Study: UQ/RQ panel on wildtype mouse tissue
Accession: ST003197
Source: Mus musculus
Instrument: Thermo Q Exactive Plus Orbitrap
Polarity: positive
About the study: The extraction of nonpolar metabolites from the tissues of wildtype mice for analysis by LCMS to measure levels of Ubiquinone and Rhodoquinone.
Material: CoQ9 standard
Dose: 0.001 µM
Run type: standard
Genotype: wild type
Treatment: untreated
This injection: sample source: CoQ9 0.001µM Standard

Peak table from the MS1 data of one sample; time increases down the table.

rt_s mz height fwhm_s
584 672.8 1.2e4 2
584 730.7 1.1e4 3
584 741.7 1.0e4 2
584 685.4 2.9e4 3
584 875.6 1.4e4 1
584 865.7 1.4e4 1
584 606.9 1.3e4 1
584 823.6 1.3e4 2
584 710.7 1.1e4 3
584 867.7 1.8e4 1
584 894.7 1.5e4 2
584 670.7 1.1e4 3
584 614.7 1.6e4 1
584 641.4 1.2e4 3
584 618.8 1.0e4 1
584 609.8 9.8e3 2
584 739.7 9.3e3 3
585 863.6 1.8e4 1
585 772.6 1.6e4 4
585 619.8 1.3e4 2
585 663.5 5.3e4 1
585 835.6 3.1e4 7
585 651.6 2.5e4 1
585 807.6 2.2e4 3
585 840.6 1.7e4 5
585 870.7 1.2e4 2
585 931.5 1.1e4 1
585 811.6 6.8e4 10
585 800.6 4.1e4 9
585 612.6 2.2e4 2
585 604.5 2.1e4 2
585 881.5 1.8e4 7
585 906.5 1.4e4 2
585 601.6 3.3e4 2
585 746.6 1.7e4 7
585 947.5 1.7e4 4
585 982.8 1.1e4 4
585 914.5 9.4e3 1
585 759.6 6.7e4 2
585 944.5 6.7e4 4
585 664.5 3.4e4 2
585 862.6 2.9e4 7
585 838.6 2.7e4 1
585 872.7 9.5e3 2
585 603.5 5.4e4 4
585 834.6 4.9e4 9
585 943.5 4.1e4 6
585 605.5 3.1e4 1
585 685.5 2.1e4 2
585 625.4 1.4e4 3
586 893.5 2.1e4 4
586 784.6 6.7e4 14
586 926.5 1.5e4 5
586 732.5 1.5e4 5
586 929.5 1.1e4 1
586 603.5 5.3e4 0
586 734.6 4.4e4 16
586 763.6 3.0e4 10
586 870.7 1.1e4 2
586 806.6 4.3e4 10
586 816.7 3.5e4 3
586 652.6 1.7e4 1
586 895.7 9.5e3 1
586 603.5 5.2e4 1
586 768.6 1.9e4 6
586 839.6 1.5e4 4
586 780.6 9.8e3 2
586 651.5 3.6e4 7
586 605.6 3.2e4 3
586 625.5 2.8e4 2
586 641.4 9.0e3 2
587 782.6 4.8e4 8
587 838.6 4.3e4 12
587 605.5 2.8e4 0
587 925.5 2.7e4 4
587 901.5 9.4e3 2
587 803.7 9.0e3 4
587 652.5 1.9e4 2
587 859.5 1.8e4 12
587 886.6 1.4e4 8
587 863.6 1.3e4 2
587 817.7 1.3e4 13
587 603.5 4.4e4 1
587 685.4 1.1e4 3
587 720.6 9.4e3 8
587 601.5 3.7e4 15
587 801.7 3.3e4 12
587 653.5 1.2e4 10
587 853.5 9.3e3 6
587 816.7 4.4e4 13
587 860.5 1.5e4 9
588 888.6 5.3e4 4
588 807.6 1.9e4 15
588 600.5 1.3e4 6
588 939.5 1.2e4 7
588 861.5 1.2e4 9
588 890.5 1.1e4 2
588 902.5 1.1e4 9
588 764.5 1.0e4 3
588 625.5 3.1e4 7
588 879.5 1.7e4 8
588 602.5 1.6e4 15
588 885.6 1.5e4 10
589 630.6 2.3e4 15
589 626.5 1.7e4 1
589 762.6 6.7e4 6
589 862.6 1.4e4 5
589 852.5 1.1e4 6
589 629.5 6.5e4 15
589 890.6 1.2e4 3
590 603.5 3.8e4 1
590 876.5 2.6e4 8
590 603.5 3.6e4 3
590 941.5 6.2e4 5
590 605.5 2.5e4 2
590 850.5 1.8e4 7
591 626.5 1.2e4 3
591 977.5 9.3e3 7
591 942.5 3.5e4 11
591 878.5 2.4e4 8
591 851.5 1.2e4 5
592 759.6 4.1e4 3
592 791.6 1.1e4 9
592 606.6 9.6e3 6
592 604.5 1.4e4 2
592 611.2 9.2e3 6
593 605.6 1.9e4 2
594 790.6 2.5e4 3
594 768.9 9.9e3 4
594 604.5 1.3e4 5
594 603.5 3.0e4 2
595 603.5 3.0e4 2
595 890.6 1.0e4 2
596 890.6 9.7e3 1
596 790.6 2.4e4 1
596 605.5 1.8e4 5
597 762.6 5.4e4 16
597 790.6 2.4e4 1
598 735.6 1.3e4 6
598 603.5 2.8e4 2
598 838.6 9.4e3 1
599 790.6 2.3e4 4
599 782.6 3.7e4 10
600 610.2 2.1e4 10
600 782.6 5.7e4 6
601 911.6 3.6e4 5
601 780.6 1.6e4 6
601 812.6 4.9e4 1
601 881.5 1.6e4 4
601 808.6 7.0e4 6
601 614.8 1.0e4 1
601 783.6 2.8e4 6
601 933.5 1.5e4 4
601 624.9 1.4e4 1
601 634.9 1.2e4 1
601 644.8 9.5e3 2
601 931.5 3.5e4 3
601 692.8 1.0e4 1
601 603.5 1.8e4 1
601 837.7 1.2e4 3
601 835.6 1.1e4 1
601 880.5 9.8e3 3
602 910.6 5.5e4 5
602 858.5 2.1e4 6
602 790.6 1.5e4 2
603 625.5 1.2e4 3
603 907.3 1.1e4 1
603 982.3 9.1e3 1
603 812.6 6.3e4 3
603 905.6 4.2e4 22
603 625.5 1.2e4 1
603 702.4 1.0e4 2
604 758.6 6.3e4 2
604 790.6 2.1e4 2
604 824.6 1.1e4 2
604 926.5 9.3e3 6
604 603.5 2.2e4 3
604 925.5 1.6e4 6
604 907.6 1.0e4 6
605 758.6 6.9e4 1
605 758.6 7.0e4 1
605 812.6 6.3e4 3
605 625.5 1.3e4 1
605 605.5 1.3e4 1
606 790.6 2.4e4 2
606 603.5 2.4e4 3
606 625.5 1.4e4 2
606 605.5 1.4e4 1
606 904.6 6.8e4 1
607 904.6 7.0e4 1
607 605.5 1.6e4 1
607 838.6 1.0e4 5
608 605.5 1.5e4 2
608 612.2 1.3e4 14
608 625.5 1.3e4 1
608 782.6 3.5e4 7
608 610.2 2.5e4 11
609 812.6 6.9e4 3
609 838.6 1.2e4 2
609 887.6 7.1e4 6
609 790.6 2.7e4 6
609 620.4 1.2e4 11
609 604.5 1.1e4 11
610 904.6 6.8e4 2
610 601.5 2.3e4 20
610 909.5 3.1e4 2
610 904.6 6.8e4 2
610 906.3 1.0e4 5
610 907.3 9.8e3 2
610 603.5 2.4e4 2
610 605.5 1.5e4 2
612 763.6 2.0e4 8
612 791.6 1.1e4 28
612 908.3 9.2e3 2
613 625.5 1.5e4 6
613 605.5 1.4e4 3
614 910.5 1.8e4 23
614 782.6 3.3e4 52
614 604.5 1.1e4 5
614 605.5 1.4e4 1
614 612.2 1.1e4 4
614 816.7 3.6e4 80
615 838.6 1.3e4 5
615 904.6 6.7e4 5
615 664.5 2.6e4 15
615 605.5 1.3e4 1
616 605.5 1.5e4 2
616 887.6 6.8e4 2
616 909.5 3.1e4 1
616 734.6 2.9e4 16
616 790.6 2.7e4 10
616 603.5 2.3e4 5
616 647.5 2.0e4 1
617 625.5 1.3e4 3
617 602.5 1.0e4 12
617 620.4 2.0e4 30
618 909.5 3.2e4 4
618 664.5 2.7e4 4
618 610.2 2.4e4 7
618 612.2 1.2e4 2
618 604.5 1.0e4 1
618 838.6 1.3e4 3
619 603.5 2.3e4 2
619 663.5 3.9e4 28
619 762.6 4.9e4 3
619 625.5 1.3e4 1
619 887.6 6.8e4 3
619 612.2 1.1e4 1
620 625.5 1.3e4 3
620 603.5 2.3e4 12
621 766.5 1.4e4 19
621 605.5 1.3e4 2
621 759.2 1.2e4 37
621 887.6 6.8e4 1
621 762.6 5.2e4 4
621 909.5 2.9e4 1
621 612.2 1.2e4 3
622 904.6 6.9e4 6
622 887.6 6.7e4 11
622 610.2 2.5e4 5
622 909.5 2.8e4 3
622 605.5 1.3e4 1
623 838.6 1.3e4 2
623 611.2 1.6e4 18
623 605.5 1.3e4 1
624 610.2 2.3e4 3
624 625.5 1.3e4 1
624 604.5 1.1e4 7
624 612.2 1.2e4 1
625 790.6 2.6e4 15
625 909.5 2.6e4 2
625 678.5 1.1e4 15
626 838.6 9.9e3 2
627 904.6 6.6e4 2
627 734.6 2.7e4 2
627 604.5 9.1e3 6
627 605.5 1.4e4 3
627 612.2 1.2e4 6
629 762.6 5.0e4 3
629 611.2 1.3e4 1
629 605.5 1.2e4 2
629 904.6 6.6e4 1
629 684.2 2.7e4 44
629 625.5 1.6e4 7
630 838.6 1.4e4 5
630 904.6 6.5e4 3
630 611.2 1.4e4 3
630 605.5 1.2e4 1
630 839.6 9.3e3 5
631 603.5 2.1e4 1
632 812.6 6.8e4 1
632 625.5 1.3e4 2
633 904.6 6.2e4 1
633 663.5 4.4e4 7
633 647.5 2.5e4 1
633 601.5 1.9e4 9
633 812.6 6.7e4 1
633 603.5 2.0e4 2
633 839.6 1.0e4 2
634 812.6 7.1e4 4
634 603.5 2.0e4 1
634 909.5 2.9e4 4
634 605.5 1.1e4 2
635 904.6 6.7e4 2
635 759.6 3.8e4 6
635 625.5 1.4e4 4
635 887.6 6.3e4 4
635 612.2 1.1e4 5
635 605.5 1.3e4 1
635 909.5 2.8e4 1
635 708.5 1.5e4 37
636 904.6 6.4e4 2
636 625.5 1.3e4 2
636 759.6 3.7e4 18
636 909.5 2.6e4 2
637 603.5 2.1e4 4
637 648.5 1.4e4 2
637 812.6 7.0e4 4
638 625.5 1.4e4 5
638 678.5 1.3e4 31
638 612.2 1.0e4 2
639 904.6 6.9e4 39
639 887.6 6.2e4 3
639 610.2 2.4e4 9
639 612.2 1.3e4 15
639 605.5 1.2e4 2
639 603.5 1.8e4 1
639 647.5 1.7e4 2
639 648.5 1.2e4 1
640 766.5 1.3e4 47
640 909.5 2.7e4 4
640 603.5 1.8e4 2
640 605.5 1.3e4 3
641 910.5 1.6e4 19
641 812.6 6.7e4 8
641 758.6 6.8e4 1
642 758.6 7.0e4 2
642 663.5 3.7e4 2
642 603.5 1.7e4 2
642 839.6 1.1e4 3
642 887.6 5.9e4 10
643 909.5 2.5e4 1
643 663.5 3.3e4 2
644 605.5 1.2e4 2
645 758.6 6.9e4 1
645 647.5 2.2e4 1
645 625.5 1.3e4 1
645 909.5 2.4e4 3
646 758.6 6.7e4 2
646 625.5 1.2e4 2
647 758.6 7.1e4 2
647 647.5 2.6e4 2
647 603.5 2.0e4 4
647 625.5 9.9e3 2
647 664.5 3.2e4 36
647 684.2 2.3e4 11
648 909.5 2.2e4 2
648 663.5 4.5e4 5
648 605.5 1.1e4 2
648 603.5 1.8e4 2
648 651.5 1.5e4 16
649 611.2 1.5e4 18
649 758.6 6.3e4 1
649 909.5 2.3e4 2
650 625.5 1.2e4 2
650 758.6 6.8e4 2
650 605.5 1.0e4 1
650 663.5 4.4e4 2
651 647.5 2.4e4 1
651 685.2 1.9e4 19
651 603.5 1.8e4 1
651 611.2 1.2e4 1
651 758.6 6.3e4 2
652 605.5 1.2e4 4
653 758.6 6.0e4 2
653 603.5 1.8e4 7
654 890.6 1.2e4 10
654 909.5 1.5e4 2
654 758.6 5.6e4 2
655 943.5 2.5e4 8
655 625.5 9.6e3 1
656 612.2 9.3e3 2
656 629.1 9.2e3 8
656 758.6 6.1e4 3
656 946.5 1.3e4 9
656 839.6 9.2e3 5
656 611.2 1.4e4 11
657 945.5 2.4e4 10
657 944.5 2.7e4 12
657 909.5 1.6e4 2
658 605.5 1.0e4 2
659 605.5 1.1e4 1
659 603.5 1.6e4 2
659 625.5 1.0e4 1
660 812.6 6.5e4 24
660 758.6 6.3e4 1
660 625.5 1.0e4 1
660 648.5 1.1e4 2
660 605.5 9.3e3 1
661 909.5 2.0e4 3
